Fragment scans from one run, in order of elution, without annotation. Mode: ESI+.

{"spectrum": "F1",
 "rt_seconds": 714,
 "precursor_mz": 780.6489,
 "mz": [780.6470, 778.6212, 778.5947, 777.5481, 495.3348, 461.2872, 424.3600, 414.2806, 387.3028, 380.2473, 327.2050, 297.2794, 283.2588, 273.2025, 256.2310, 255.2303, 184.0727, 175.1109, 173.1552, 133.0994, 133.0831, 119.0869],
 "intensity": [184, 135, 92, 143, 86, 76, 60, 59, 64, 64, 62, 119, 325, 64, 110, 999, 62, 58, 86, 68, 61, 61]}

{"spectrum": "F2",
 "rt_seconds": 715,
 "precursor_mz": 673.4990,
 "mz": [673.4984, 671.5450, 671.4977, 670.5347, 471.3818, 393.2673, 387.2770, 386.2302, 385.2497, 361.2282, 335.1869, 334.1794, 333.1642, 326.2812, 325.2702, 309.2755, 284.2704, 283.2623, 238.1045, 163.0688, 124.0837, 109.0996],
 "intensity": [936, 188, 188, 92, 86, 85, 82, 93, 93, 114, 84, 162, 113, 112, 80, 129, 84, 999, 85, 82, 91, 129]}

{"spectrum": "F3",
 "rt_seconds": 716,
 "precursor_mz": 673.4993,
 "mz": [673.4973, 671.5432, 671.4781, 670.5063, 649.4329, 648.1125, 458.3756, 411.2566, 389.2318, 387.2443, 385.2328, 362.2354, 361.1895, 360.1972, 359.2187, 335.1940, 331.2220, 325.2746, 307.2659, 284.2648, 283.2589, 121.1062],
 "intensity": [786, 78, 109, 154, 59, 70, 60, 66, 115, 68, 87, 75, 84, 59, 73, 66, 61, 149, 109, 94, 999, 61]}

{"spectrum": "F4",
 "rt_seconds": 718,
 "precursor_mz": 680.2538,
 "mz": [366.1380, 365.1352, 338.1080, 337.1026, 283.2604],
 "intensity": [203, 999, 110, 403, 75]}

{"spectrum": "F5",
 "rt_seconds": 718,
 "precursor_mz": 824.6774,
 "mz": [824.6832, 822.8817, 822.6622, 822.5590, 821.6572, 738.5155, 737.4993, 565.4213, 412.3654, 389.2477, 387.3041, 317.2079, 309.2737, 297.2734, 285.1961, 256.2323, 255.2313, 253.1972, 226.9486, 149.1288, 127.0762, 107.0897],
 "intensity": [360, 84, 80, 112, 166, 65, 82, 72, 62, 75, 128, 53, 53, 83, 62, 106, 999, 68, 87, 55, 59, 55]}

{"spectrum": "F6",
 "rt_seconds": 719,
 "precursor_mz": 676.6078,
 "mz": [674.5032, 673.5020, 366.1367, 365.1345, 338.1061, 337.1023, 284.2675, 283.2620],
 "intensity": [79, 85, 103, 999, 42, 410, 49, 175]}

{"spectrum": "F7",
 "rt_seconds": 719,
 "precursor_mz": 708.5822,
 "mz": [708.5848, 366.1397, 365.1340, 311.2875],
 "intensity": [264, 204, 999, 108]}

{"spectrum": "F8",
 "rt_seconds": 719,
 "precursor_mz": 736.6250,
 "mz": [734.6115, 733.5927, 622.4207, 563.3824, 525.3016, 506.3450, 483.3833, 447.2906, 443.3183, 396.2428, 299.2625, 297.2704, 283.2637, 256.2283, 255.2316, 219.1370, 215.1745, 183.1153, 175.1310, 157.1215, 117.0897, 108.0829],
 "intensity": [83, 86, 66, 100, 65, 78, 72, 76, 107, 71, 73, 91, 355, 83, 999, 92, 114, 87, 215, 93, 145, 67]}

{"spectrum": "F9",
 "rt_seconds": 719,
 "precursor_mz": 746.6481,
 "mz": [744.8450, 743.5861, 743.5343, 737.4944, 681.4578, 583.3971, 563.3770, 524.3434, 496.3308, 467.8050, 447.2944, 439.2894, 438.7945, 409.2636, 351.7202, 313.1971, 310.2809, 309.2756, 145.1037, 133.0847, 117.0902, 87.0460],
 "intensity": [999, 240, 290, 149, 137, 254, 166, 192, 157, 282, 198, 145, 185, 248, 206, 143, 140, 599, 160, 151, 148, 164]}

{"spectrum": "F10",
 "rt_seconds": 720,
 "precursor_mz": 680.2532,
 "mz": [366.1378, 365.1354, 338.1073, 337.1036, 283.2624],
 "intensity": [291, 999, 85, 448, 83]}

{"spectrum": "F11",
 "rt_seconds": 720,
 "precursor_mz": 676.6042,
 "mz": [674.5075, 673.4973, 366.1355, 365.1346, 338.1005, 337.1029, 284.2658, 283.2608],
 "intensity": [60, 60, 100, 999, 68, 432, 87, 367]}

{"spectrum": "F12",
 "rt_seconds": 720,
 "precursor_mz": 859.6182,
 "mz": [857.6437, 856.6856, 855.5588, 795.6039, 793.6015, 792.5936, 790.5645, 737.5101, 680.6166, 575.4221, 499.3935, 443.3394, 337.1060, 331.2331, 315.3044, 291.2137, 233.1801, 213.1644, 177.1412, 175.1288, 145.1039, 95.0490],
 "intensity": [253, 81, 86, 87, 389, 999, 103, 88, 169, 80, 83, 126, 173, 84, 87, 113, 166, 120, 82, 183, 114, 85]}

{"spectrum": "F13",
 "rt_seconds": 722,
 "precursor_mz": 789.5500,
 "mz": [789.5598, 787.7893, 787.5939, 786.6174, 786.5510, 786.0527, 785.6019, 643.4614, 553.3476, 518.9738, 505.3509, 491.3774, 445.2346, 388.2499, 380.3539, 309.2881, 184.0731, 167.1486, 149.1331, 124.0888, 105.0755, 89.0610],
 "intensity": [999, 131, 658, 562, 253, 268, 567, 130, 128, 144, 162, 187, 399, 168, 131, 155, 340, 148, 180, 132, 146, 130]}

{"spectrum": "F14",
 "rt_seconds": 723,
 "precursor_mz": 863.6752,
 "mz": [863.6636, 861.9160, 861.7192, 861.6572, 861.2693, 860.7277, 860.6284, 859.7091, 793.6008, 792.6001, 671.4277, 581.4171, 468.3089, 425.3713, 423.3568, 411.3629, 277.1978, 255.2353, 234.1745, 226.9490, 130.0994, 123.1147],
 "intensity": [999, 238, 348, 639, 254, 248, 320, 290, 373, 581, 216, 346, 214, 598, 210, 223, 231, 263, 284, 221, 208, 324]}

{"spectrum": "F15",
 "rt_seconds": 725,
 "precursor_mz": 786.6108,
 "mz": [784.6931, 784.6044, 783.6078, 729.5340, 524.4196, 501.2860, 491.3802, 471.3364, 449.2131, 445.2298, 380.7615, 353.1527, 297.0974, 257.2446, 255.1658, 217.1097, 198.0732, 195.1307, 184.0728, 173.0977, 149.1266, 116.1121],
 "intensity": [403, 749, 932, 307, 327, 525, 419, 381, 352, 999, 352, 692, 813, 291, 291, 282, 298, 413, 608, 413, 304, 384]}

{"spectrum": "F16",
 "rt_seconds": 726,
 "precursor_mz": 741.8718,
 "mz": [739.6000, 738.6318, 738.5107, 737.5060, 679.4505, 621.4180, 563.3771, 505.3417, 496.3291, 467.3099, 448.2946, 447.2910, 389.2568, 302.2088, 291.2205, 251.1888, 234.1819, 233.1757, 186.1238, 175.1326, 157.1192, 117.0908],
 "intensity": [740, 319, 423, 386, 453, 710, 322, 272, 348, 461, 225, 351, 342, 295, 244, 291, 233, 375, 436, 999, 330, 417]}

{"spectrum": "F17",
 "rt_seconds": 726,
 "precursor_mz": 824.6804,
 "mz": [824.6824, 822.6543, 822.2030, 821.6636, 438.2869, 387.3076, 299.2655, 297.2767, 285.1791, 283.2654, 256.2328, 255.2305, 183.2080, 91.0548],
 "intensity": [344, 96, 44, 111, 45, 43, 54, 87, 53, 84, 104, 999, 71, 42]}

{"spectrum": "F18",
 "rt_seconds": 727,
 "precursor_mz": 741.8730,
 "mz": [739.5919, 738.6237, 738.5085, 737.4980, 680.4779, 679.4565, 621.4051, 563.3702, 514.3476, 505.3453, 465.3495, 447.2948, 389.2468, 331.2164, 302.2092, 291.2150, 273.1854, 233.1737, 186.1236, 175.1335, 157.1211, 117.0896],
 "intensity": [999, 883, 339, 379, 378, 526, 304, 373, 306, 382, 342, 521, 392, 298, 429, 523, 312, 826, 306, 775, 711, 744]}

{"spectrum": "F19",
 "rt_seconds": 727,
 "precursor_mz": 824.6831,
 "mz": [824.6830, 822.8987, 822.6738, 822.5709, 821.6458, 554.3687, 469.2928, 429.3830, 411.3679, 299.9448, 279.0881, 271.2761, 256.2356, 255.2322, 239.1535, 226.9523, 186.1207, 159.1128, 151.1086, 109.0268, 99.0448, 87.0382],
 "intensity": [378, 101, 265, 93, 72, 185, 59, 60, 60, 62, 56, 69, 291, 999, 59, 78, 77, 60, 60, 62, 56, 55]}

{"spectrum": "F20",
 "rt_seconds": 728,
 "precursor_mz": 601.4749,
 "mz": [601.4780, 599.4434, 366.1314, 365.1346, 321.2414, 319.1848, 317.2020, 309.2823, 283.2749, 262.1519, 261.1993, 261.1461, 228.1434, 226.9532, 216.9225, 201.0844, 181.1199, 155.1412, 145.1019, 135.1184, 121.0666, 91.0551],
 "intensity": [395, 92, 91, 239, 64, 146, 124, 98, 86, 219, 61, 999, 74, 87, 62, 62, 62, 80, 68, 60, 62, 80]}

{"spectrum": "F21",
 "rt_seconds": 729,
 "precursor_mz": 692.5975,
 "mz": [692.5936, 690.5478, 690.4933, 689.5197, 667.7670, 579.3661, 397.3136, 337.1051, 309.2772, 297.2772, 289.2436, 283.2613, 256.2326, 255.2303, 225.1271, 190.0315, 185.1301, 177.1238, 175.1320, 137.1143, 91.0551, 83.0880],
 "intensity": [163, 80, 63, 101, 52, 51, 51, 50, 158, 100, 49, 356, 132, 999, 57, 61, 65, 53, 86, 67, 70, 71]}

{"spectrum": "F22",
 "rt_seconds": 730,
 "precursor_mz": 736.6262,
 "mz": [736.6334, 734.5978, 733.5933, 621.4131, 389.2482, 377.2170, 297.2722, 283.2637, 256.2329, 255.2310, 241.2143, 235.1688, 161.1305, 133.0751, 121.0630, 115.0732],
 "intensity": [97, 41, 92, 52, 42, 46, 73, 76, 95, 999, 61, 45, 60, 41, 68, 52]}

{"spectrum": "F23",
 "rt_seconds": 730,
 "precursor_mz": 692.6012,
 "mz": [692.6114, 690.5650, 690.5066, 689.5182, 632.4511, 365.1349, 315.2337, 313.1997, 309.2759, 297.2772, 293.1667, 284.2624, 283.2621, 256.2431, 256.2246, 256.2030, 255.2302, 241.2111, 219.2258, 151.1111, 147.1223, 85.1032],
 "intensity": [122, 46, 53, 70, 53, 48, 46, 43, 125, 119, 103, 56, 224, 68, 68, 42, 999, 54, 54, 43, 57, 57]}

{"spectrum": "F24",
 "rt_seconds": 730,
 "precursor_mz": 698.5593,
 "mz": [698.5596, 696.5856, 695.5771, 695.5316, 691.4586, 680.6102, 631.4731, 561.4272, 539.4025, 417.2696, 401.2242, 397.3748, 381.1572, 346.2436, 339.2929, 338.1254, 309.2745, 257.2305, 239.1444, 226.9507, 189.1654, 97.1029],
 "intensity": [999, 364, 702, 210, 123, 174, 164, 145, 133, 113, 113, 136, 115, 126, 108, 116, 796, 110, 164, 214, 134, 112]}

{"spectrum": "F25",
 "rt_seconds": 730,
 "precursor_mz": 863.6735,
 "mz": [863.6635, 861.6522, 861.5861, 861.2512, 860.1321, 859.7076, 799.5627, 795.5906, 794.5914, 793.5952, 792.5992, 580.4115, 579.3978, 547.4294, 438.2885, 369.2354, 337.1149, 295.1520, 255.2365, 205.1903, 183.1870, 113.0604],
 "intensity": [593, 387, 126, 116, 118, 103, 111, 150, 250, 857, 999, 182, 126, 161, 115, 135, 196, 143, 105, 132, 99, 100]}

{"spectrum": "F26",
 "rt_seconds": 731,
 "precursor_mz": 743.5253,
 "mz": [743.5324, 741.5833, 741.5262, 740.5538, 737.4986, 621.4166, 563.3795, 525.3489, 505.3398, 467.3146, 447.2861, 397.3784, 389.2553, 244.1630, 234.1771, 233.1710, 215.1623, 186.1244, 175.1285, 157.1229, 117.0925, 115.0745],
 "intensity": [275, 999, 185, 220, 276, 155, 168, 278, 261, 207, 222, 203, 136, 165, 156, 445, 149, 189, 236, 245, 366, 299]}

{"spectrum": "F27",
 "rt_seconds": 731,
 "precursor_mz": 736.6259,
 "mz": [736.6166, 733.5653, 602.5010, 447.2915, 317.2071, 297.2719, 284.2659, 283.2649, 257.2381, 256.2343, 255.2313, 151.0967, 133.0902],
 "intensity": [49, 55, 66, 44, 43, 71, 77, 60, 62, 336, 999, 57, 51]}

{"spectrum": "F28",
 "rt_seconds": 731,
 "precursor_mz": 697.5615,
 "mz": [697.5572, 695.5846, 694.4976, 680.7285, 631.4621, 562.3887, 486.3426, 413.2999, 401.2326, 385.1915, 337.0981, 328.2247, 305.2470, 300.2866, 283.2654, 257.2392, 255.2366, 183.1018, 160.9636, 147.1195, 135.0783, 105.0717],
 "intensity": [999, 199, 38, 38, 43, 34, 43, 38, 47, 47, 43, 35, 38, 37, 43, 43, 65, 45, 34, 49, 60, 37]}

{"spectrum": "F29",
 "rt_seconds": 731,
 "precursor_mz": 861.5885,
 "mz": [861.5930, 859.6247, 858.7231, 814.5878, 793.5941, 792.5947, 697.6078, 681.6097, 680.6126, 557.4216, 553.1573, 546.3669, 523.4166, 425.3820, 423.3702, 395.2950, 389.2604, 383.2640, 215.1452, 195.1501, 175.1257, 119.0862],
 "intensity": [112, 106, 80, 62, 216, 999, 62, 62, 100, 67, 65, 63, 119, 93, 91, 77, 76, 66, 65, 69, 85, 63]}

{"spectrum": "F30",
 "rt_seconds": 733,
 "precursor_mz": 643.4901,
 "mz": [643.4899, 641.4788, 640.5384, 447.2928, 443.2336, 389.1680, 351.2401, 346.2113, 333.1114, 318.1737, 317.2376, 317.1708, 315.1975, 315.0963, 301.1340, 299.2392, 283.2630, 249.1091, 197.1152, 175.1343, 135.1208, 133.0853],
 "intensity": [440, 318, 127, 92, 100, 175, 120, 84, 129, 368, 78, 999, 79, 209, 79, 94, 122, 168, 101, 80, 180, 146]}

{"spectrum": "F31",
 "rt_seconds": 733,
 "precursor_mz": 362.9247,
 "mz": [243.0960, 240.2784, 164.0781, 163.1534, 163.0753, 158.9635, 106.0386, 105.0348],
 "intensity": [543, 106, 656, 84, 999, 116, 106, 518]}

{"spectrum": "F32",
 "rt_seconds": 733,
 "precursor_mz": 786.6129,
 "mz": [784.6344, 783.6578, 783.6226, 752.5088, 659.5074, 596.3478, 503.3956, 445.2240, 350.3033, 311.2942, 309.2835, 297.0971, 251.0889, 239.1420, 235.2056, 215.1428, 184.0735, 173.1492, 141.0562, 137.1328, 117.0850, 105.0365],
 "intensity": [400, 839, 708, 451, 447, 400, 413, 716, 443, 733, 582, 658, 607, 400, 417, 430, 999, 413, 430, 426, 637, 400]}

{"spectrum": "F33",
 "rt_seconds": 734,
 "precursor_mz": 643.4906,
 "mz": [643.4821, 641.6661, 641.4968, 641.4447, 640.5288, 457.3717, 391.1662, 389.2488, 389.1664, 337.0923, 333.2127, 333.1111, 318.1696, 317.1703, 315.0905, 298.2934, 297.2764, 259.0325, 243.9501, 233.1743, 195.1250, 123.0769],
 "intensity": [194, 59, 249, 150, 91, 72, 66, 101, 511, 65, 70, 90, 194, 999, 122, 59, 141, 85, 70, 60, 73, 74]}

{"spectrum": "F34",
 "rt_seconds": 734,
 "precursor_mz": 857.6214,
 "mz": [857.6119, 855.6879, 855.6476, 853.5968, 793.6003, 792.5942, 698.6332, 680.6116, 583.8906, 505.3259, 407.2942, 389.2515, 331.2410, 322.2223, 273.1836, 233.1747, 227.1598, 227.1276, 223.1541, 215.1683, 175.1314, 117.0918],
 "intensity": [314, 152, 157, 129, 257, 999, 208, 164, 117, 144, 125, 155, 196, 132, 115, 318, 120, 161, 121, 116, 253, 193]}

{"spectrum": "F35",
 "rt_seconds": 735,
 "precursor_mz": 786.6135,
 "mz": [786.6164, 784.6639, 784.6080, 783.6030, 782.6905, 729.5441, 720.5811, 679.4604, 602.4800, 531.4211, 445.2268, 309.2732, 307.2529, 307.1346, 297.0976, 257.2384, 250.1890, 230.0918, 205.1171, 184.0733, 115.0757, 93.0685],
 "intensity": [999, 184, 282, 481, 224, 156, 161, 172, 178, 159, 334, 161, 166, 158, 175, 175, 158, 175, 161, 192, 178, 159]}

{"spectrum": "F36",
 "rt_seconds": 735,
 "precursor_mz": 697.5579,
 "mz": [697.5555, 695.5740, 694.6094, 632.4691, 631.4678, 538.3181, 413.2747, 402.2037, 401.2278, 397.3800, 388.3070, 273.2726, 271.2457, 256.2377, 255.2291, 226.9465, 195.1076, 151.1127, 149.0986, 145.9989, 137.0993, 107.0873],
 "intensity": [999, 272, 38, 77, 126, 33, 39, 33, 42, 75, 46, 35, 38, 96, 95, 36, 41, 37, 45, 41, 39, 33]}

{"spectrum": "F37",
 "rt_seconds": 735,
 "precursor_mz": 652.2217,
 "mz": [338.1067, 337.1034, 255.2290],
 "intensity": [234, 999, 45]}

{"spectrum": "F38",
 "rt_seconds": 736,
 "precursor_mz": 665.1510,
 "mz": [663.5518, 621.4207, 563.3737, 505.3346, 496.3367, 447.2980, 409.2694, 389.2534, 371.2383, 349.2550, 331.2119, 313.1989, 309.2210, 291.2202, 233.1732, 215.1465, 195.1050, 175.1309, 157.1200, 117.0905, 115.0732, 108.0860],
 "intensity": [999, 95, 154, 120, 78, 101, 56, 111, 69, 50, 51, 59, 59, 80, 184, 52, 50, 156, 59, 125, 95, 61]}

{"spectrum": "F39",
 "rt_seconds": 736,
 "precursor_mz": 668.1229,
 "mz": [668.1223, 666.5696, 665.5660, 664.5545, 621.4299, 602.5078, 564.3790, 563.3709, 525.3450, 506.3386, 505.3280, 496.3298, 447.2866, 445.2729, 438.2898, 409.2703, 389.2428, 380.2413, 325.2078, 313.1975, 291.2139, 117.0907],
 "intensity": [999, 602, 768, 454, 148, 167, 199, 217, 190, 155, 266, 221, 453, 157, 184, 199, 161, 156, 133, 212, 222, 199]}

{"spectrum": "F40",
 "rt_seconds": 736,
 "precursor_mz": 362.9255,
 "mz": [361.1753, 243.0988, 239.1245, 181.1757, 175.1075, 164.0826, 163.0745, 158.9640, 112.0845, 106.0555, 106.0359, 105.0342, 90.9770],
 "intensity": [87, 292, 84, 93, 83, 241, 999, 252, 121, 75, 75, 520, 101]}

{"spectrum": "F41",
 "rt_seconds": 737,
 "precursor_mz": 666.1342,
 "mz": [664.5563, 663.5511, 621.4203, 563.3793, 506.3462, 505.3289, 467.3086, 447.2928, 438.2825, 389.2477, 371.2362, 331.2097, 293.1743, 291.2153, 244.1654, 234.1763, 233.1741, 186.1228, 175.1326, 157.1206, 117.0907, 115.0763],
 "intensity": [613, 999, 159, 212, 62, 206, 73, 162, 112, 187, 62, 74, 67, 152, 65, 103, 139, 85, 135, 103, 222, 120]}

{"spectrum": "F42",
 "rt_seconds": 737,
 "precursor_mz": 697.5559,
 "mz": [697.5573, 695.5745, 694.5334, 680.6323, 632.5544, 631.4607, 627.4755, 413.3167, 401.2296, 357.1560, 309.2800, 283.2613, 263.1274, 257.2365, 256.2298, 255.2301, 217.0830, 207.1354, 174.9368, 135.1143, 133.0835, 121.0955],
 "intensity": [999, 161, 35, 33, 35, 111, 38, 37, 74, 32, 33, 46, 37, 38, 68, 47, 35, 33, 39, 56, 37, 41]}

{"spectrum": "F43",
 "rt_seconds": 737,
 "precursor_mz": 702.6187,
 "mz": [700.5322, 699.5726, 699.5249, 634.5654, 633.4843, 632.4711, 391.2451, 389.2299, 371.2247, 365.1339, 354.2802, 311.2874, 310.2805, 309.2743, 286.0160, 284.2674, 190.1226, 173.1324, 145.1035, 133.0985, 133.0829, 123.1150],
 "intensity": [80, 162, 50, 52, 83, 104, 87, 111, 90, 260, 52, 145, 197, 999, 52, 50, 54, 60, 49, 54, 77, 78]}

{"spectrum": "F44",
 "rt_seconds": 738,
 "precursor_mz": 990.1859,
 "mz": [990.1855, 988.2117, 987.7048, 987.2072, 986.7261, 978.7246, 853.5953, 737.4856, 592.4060, 563.3794, 331.2320, 273.1837, 264.1793, 244.1592, 234.1725, 233.1741, 215.1461, 179.1040, 175.1309, 157.1198, 117.0948, 115.0737],
 "intensity": [999, 491, 684, 512, 155, 135, 97, 108, 83, 94, 93, 124, 137, 112, 88, 118, 197, 85, 95, 112, 85, 106]}

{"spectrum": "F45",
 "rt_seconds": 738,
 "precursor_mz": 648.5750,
 "mz": [338.1043, 337.1032, 256.2339, 255.2296],
 "intensity": [129, 999, 82, 427]}

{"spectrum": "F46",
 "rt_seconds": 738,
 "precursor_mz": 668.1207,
 "mz": [668.1181, 666.5640, 665.5645, 664.5565, 621.4206, 563.3730, 525.8504, 525.3682, 505.3338, 487.3239, 467.3100, 447.2919, 438.2886, 409.7640, 409.2636, 389.2503, 365.1341, 293.1755, 244.1610, 233.1722, 175.1337, 117.0920],
 "intensity": [980, 572, 999, 629, 287, 309, 209, 261, 541, 230, 366, 652, 306, 336, 282, 347, 222, 349, 222, 400, 455, 353]}

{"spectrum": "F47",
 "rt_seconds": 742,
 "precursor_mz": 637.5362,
 "mz": [637.5324, 635.5361, 635.4623, 506.3362, 398.2913, 397.3061, 387.9239, 365.1322, 354.2394, 337.1080, 326.2091, 325.1960, 315.1550, 285.2801, 283.2640, 265.0299, 239.1202, 227.1991, 226.9502, 215.1756, 169.1160, 158.9634],
 "intensity": [999, 275, 70, 57, 48, 53, 55, 72, 52, 68, 48, 142, 55, 61, 85, 52, 52, 64, 54, 79, 67, 96]}

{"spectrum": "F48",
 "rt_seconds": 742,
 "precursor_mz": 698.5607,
 "mz": [698.5604, 696.5771, 695.5992, 695.5486, 628.4341, 583.4014, 565.9290, 521.4559, 414.2998, 337.0966, 329.1893, 309.2750, 293.1729, 289.1424, 283.2583, 253.0684, 233.1783, 226.9496, 219.0619, 195.1601, 165.0859, 145.0987],
 "intensity": [999, 152, 148, 218, 148, 103, 104, 105, 124, 141, 98, 182, 149, 103, 243, 251, 100, 126, 114, 114, 96, 104]}

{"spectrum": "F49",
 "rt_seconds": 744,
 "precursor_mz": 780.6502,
 "mz": [780.6522, 778.6026, 777.6543, 777.6054, 699.5192, 514.0130, 481.3569, 437.2331, 337.0955, 297.2784, 295.1997, 283.2605, 272.2619, 271.2668, 256.2329, 255.2291, 242.2188, 241.2153, 205.0775, 145.1004, 124.1231, 89.0647],
 "intensity": [215, 69, 64, 68, 54, 75, 68, 64, 50, 163, 53, 148, 54, 60, 415, 999, 78, 91, 50, 52, 55, 52]}

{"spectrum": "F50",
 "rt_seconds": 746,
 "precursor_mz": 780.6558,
 "mz": [778.5927, 777.5916, 776.5972, 713.5690, 524.3817, 521.3918, 497.3610, 443.3245, 423.3620, 413.3029, 411.3586, 387.3092, 299.2567, 297.2751, 283.2627, 283.1660, 269.2421, 256.2329, 255.2311, 241.2160, 135.0001, 125.1034],
 "intensity": [125, 83, 74, 61, 71, 61, 50, 64, 53, 53, 57, 62, 56, 71, 196, 52, 52, 294, 999, 57, 55, 56]}

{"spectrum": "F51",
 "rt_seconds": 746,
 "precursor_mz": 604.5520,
 "mz": [583.5319, 554.3828, 380.2395, 366.1430, 365.1493, 321.2428, 301.3015, 292.1144, 285.1801, 273.1632, 263.1515, 257.2448, 256.2332, 255.2309, 232.8965, 192.0992, 165.1351, 147.1201, 141.0889, 134.1082, 121.0640, 109.1064],
 "intensity": [93, 72, 55, 65, 53, 73, 51, 58, 62, 60, 48, 50, 234, 999, 59, 47, 60, 65, 58, 58, 56, 60]}

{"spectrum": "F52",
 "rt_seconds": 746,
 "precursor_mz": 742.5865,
 "mz": [742.5845, 740.5959, 739.5617, 676.5756, 621.4102, 600.9356, 565.4454, 553.3588, 515.0092, 481.0179, 447.2924, 438.2850, 411.3569, 409.2636, 398.4026, 371.2873, 330.1896, 283.2593, 273.1841, 271.2694, 151.1121, 88.0495],
 "intensity": [999, 735, 394, 167, 184, 199, 176, 218, 164, 213, 264, 164, 210, 243, 170, 229, 178, 446, 218, 178, 232, 213]}

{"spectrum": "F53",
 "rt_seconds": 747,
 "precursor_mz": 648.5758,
 "mz": [338.1066, 337.1038, 256.2333, 255.2301],
 "intensity": [124, 999, 65, 361]}

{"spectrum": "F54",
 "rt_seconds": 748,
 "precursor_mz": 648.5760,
 "mz": [338.1050, 337.1025, 283.2603, 256.2328, 255.2300],
 "intensity": [131, 999, 44, 98, 450]}

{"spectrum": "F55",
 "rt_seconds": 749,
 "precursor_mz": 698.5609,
 "mz": [698.5576, 696.5912, 696.5490, 695.5774, 695.5217, 634.5151, 627.4950, 561.5086, 560.4924, 540.4648, 387.2177, 361.2352, 309.2792, 296.2625, 283.2645, 265.1420, 254.0754, 253.0683, 230.1681, 207.0628, 167.1013, 158.9579],
 "intensity": [999, 196, 228, 411, 245, 81, 81, 88, 126, 73, 76, 97, 151, 69, 87, 74, 97, 236, 75, 74, 74, 107]}

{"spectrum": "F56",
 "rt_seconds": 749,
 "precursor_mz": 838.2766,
 "mz": [836.7139, 836.6186, 835.7280, 835.6716, 835.6001, 795.5403, 704.6329, 679.4704, 553.3665, 539.8928, 447.2873, 402.9334, 349.2651, 344.8992, 283.2596, 233.1753, 193.1095, 175.1288, 166.1264, 159.1165, 157.1198, 117.0901],
 "intensity": [687, 590, 470, 862, 366, 407, 458, 556, 590, 361, 713, 372, 369, 435, 564, 799, 381, 613, 558, 452, 999, 684]}

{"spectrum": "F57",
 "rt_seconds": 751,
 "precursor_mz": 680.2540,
 "mz": [607.3949, 366.1393, 365.1349, 338.1048, 337.1033],
 "intensity": [40, 140, 999, 99, 396]}

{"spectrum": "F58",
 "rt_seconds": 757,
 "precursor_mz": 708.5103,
 "mz": [706.6129, 706.4612, 705.5699, 665.4564, 664.4616, 663.4567, 609.3954, 608.3931, 607.3873, 553.3266, 552.3285, 551.3261, 496.2668, 495.2673, 439.1977, 366.1383, 365.1330, 343.2243, 337.1079, 297.1673, 279.1603, 153.0903],
 "intensity": [76, 53, 62, 93, 202, 501, 70, 398, 768, 89, 262, 919, 146, 636, 66, 273, 999, 47, 53, 107, 52, 81]}

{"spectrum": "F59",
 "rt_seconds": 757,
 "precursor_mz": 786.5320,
 "mz": [784.6009, 783.6349, 125.1050, 125.0856, 124.0854],
 "intensity": [46, 51, 59, 140, 999]}

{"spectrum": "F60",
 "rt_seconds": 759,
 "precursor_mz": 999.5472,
 "mz": [686.4348, 685.4332, 338.1067, 337.1031],
 "intensity": [52, 104, 228, 999]}

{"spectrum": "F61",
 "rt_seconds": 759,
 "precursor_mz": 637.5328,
 "mz": [637.5393, 635.5132, 635.4312, 574.8745, 467.8037, 438.2870, 365.1342, 355.3102, 337.0989, 329.1974, 298.2811, 293.1718, 286.2848, 285.2645, 284.2628, 283.2623, 241.1437, 226.9513, 203.1030, 198.1091, 158.9644, 149.0929],
 "intensity": [999, 133, 82, 59, 47, 49, 87, 51, 146, 58, 59, 46, 47, 52, 168, 140, 46, 159, 55, 51, 95, 47]}

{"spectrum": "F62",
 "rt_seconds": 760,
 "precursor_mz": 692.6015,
 "mz": [690.5298, 689.5380, 395.1575, 298.2835, 297.2784, 283.2634, 256.2367, 255.2307, 169.1214, 161.0626, 109.1004],
 "intensity": [66, 42, 42, 54, 106, 140, 162, 999, 43, 40, 64]}

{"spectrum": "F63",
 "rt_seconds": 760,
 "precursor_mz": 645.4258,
 "mz": [621.4141, 605.4522, 577.4375, 564.3845, 433.3295, 411.3456, 377.2631, 355.3803, 355.2693, 320.2024, 319.1858, 309.2667, 307.1927, 297.2929, 283.3070, 283.2625, 256.2445, 255.2320, 251.1246, 241.2224, 149.0998, 135.1205],
 "intensity": [68, 67, 304, 77, 163, 82, 91, 67, 72, 121, 166, 75, 100, 66, 77, 322, 71, 999, 117, 75, 77, 75]}

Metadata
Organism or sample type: Homo sapiens
Acquired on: maXis
Study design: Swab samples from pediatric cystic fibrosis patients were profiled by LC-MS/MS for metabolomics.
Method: maXis LC-MS/MS
Clinical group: pediatric cystic fibrosis
Study: Pediatric CF samples
Keywords: Cystic fibrosis, pediatric
